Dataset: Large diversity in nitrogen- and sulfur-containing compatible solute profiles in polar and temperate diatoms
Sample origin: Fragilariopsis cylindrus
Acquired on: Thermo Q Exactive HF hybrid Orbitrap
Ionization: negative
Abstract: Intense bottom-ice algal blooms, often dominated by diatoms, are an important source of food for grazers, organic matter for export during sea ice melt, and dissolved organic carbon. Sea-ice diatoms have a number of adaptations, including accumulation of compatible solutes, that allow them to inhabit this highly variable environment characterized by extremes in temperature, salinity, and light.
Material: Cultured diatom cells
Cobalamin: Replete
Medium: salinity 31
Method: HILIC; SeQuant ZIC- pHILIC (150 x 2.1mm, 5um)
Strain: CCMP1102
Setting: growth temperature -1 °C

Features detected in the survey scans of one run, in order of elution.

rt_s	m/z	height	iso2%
725	107.043	4.5e5	-
725	159.067	4.5e5	-
725	162.067	4.0e5	-
725	124.051	3.9e5	-
725	110.035	3.6e5	-
725	138.066	3.6e5	-
725	147.067	3.5e5	-
725	149.046	3.4e5	-
725	121.040	3.0e5	-
725	146.071	2.4e5	-
725	134.071	2.3e5	-
725	198.078	1.9e5	-
725	84.008	1.7e5	-
725	114.055	1.7e5	-
725	135.055	1.6e5	-
727	112.998	1.4e5	-
728	174.088	5.3e5	-
728	115.039	1.0e5	-
729	131.082	6.6e5	-
729	171.006	2.5e5	-
729	100.984	2.2e5	-
730	68.013	6.9e5	-
730	82.040	5.4e5	-
730	214.080	2.1e5	-
730	97.040	1.7e5	-
730	255.034	1.3e5	-
730	104.034	1.2e5	-
731	61.115	4.4e5	-
732	90.970	7.3e5	-
732	60.957	3.5e5	-
732	233.052	3.0e5	-
732	256.068	2.9e5	-
733	96.968	2.2e5	-
733	100.039	9.0e4	-
733	66.009	3.6e5	-
733	231.045	1.6e5	-
733	297.046	1.4e5	-
734	229.048	3.4e5	-
734	387.151	2.6e5	-
734	606.075	2.1e5	-
734	61.008	1.6e5	-
734	215.053	1.1e5	-
734	139.039	9.6e4	-
735	121.028	7.0e5	-
735	116.927	5.6e5	-
735	214.081	2.8e5	-
735	283.637	1.0e5	-
736	173.083	1.8e5	-
737	60.979	2.4e5	-
737	243.018	2.0e5	-
737	171.011	1.7e5	-
737	60.975	1.6e5	-
737	73.028	1.2e5	-
738	61.027	3.2e5	-
738	78.958	1.2e5	-
739	227.438	2.2e5	-
739	351.041	1.8e5	-
740	105.045	6.7e5	-
741	148.051	5.3e5	-
741	190.073	1.7e5	-
741	161.046	1.5e5	-
741	146.035	1.3e5	-
741	116.024	1.3e5	-
741	164.046	1.2e5	-
744	130.040	7.1e5	-
744	120.056	6.4e5	-
744	121.051	6.0e5	-
744	133.051	5.8e5	-
744	90.009	4.1e5	-
744	144.056	2.4e5	-
744	146.072	2.3e5	-
744	160.051	2.1e5	-
744	119.024	2.0e5	-
744	173.046	1.7e5	-
744	156.056	1.6e5	-
744	119.060	1.4e5	-
744	201.078	1.2e5	-
744	228.089	8.6e4	-
745	60.979	2.2e5	-
745	300.049	1.8e5	-
745	292.134	1.4e5	-
745	91.021	1.2e5	-
745	148.961	1.0e5	-
745	163.024	1.0e5	-
746	134.035	4.8e5	-
746	60.957	2.8e5	-
746	103.003	2.4e5	-
746	137.035	1.3e5	-
746	137.940	8.5e4	-
747	237.125	1.7e5	-
747	72.992	1.5e5	-
747	156.942	1.2e5	-
748	216.135	5.7e5	-
748	66.009	4.2e5	-
749	60.967	7.3e5	-
751	61.027	3.0e5	-
751	65.997	2.0e5	-
751	244.141	2.0e5	-
751	71.013	2.0e5	-
751	97.040	1.5e5	-
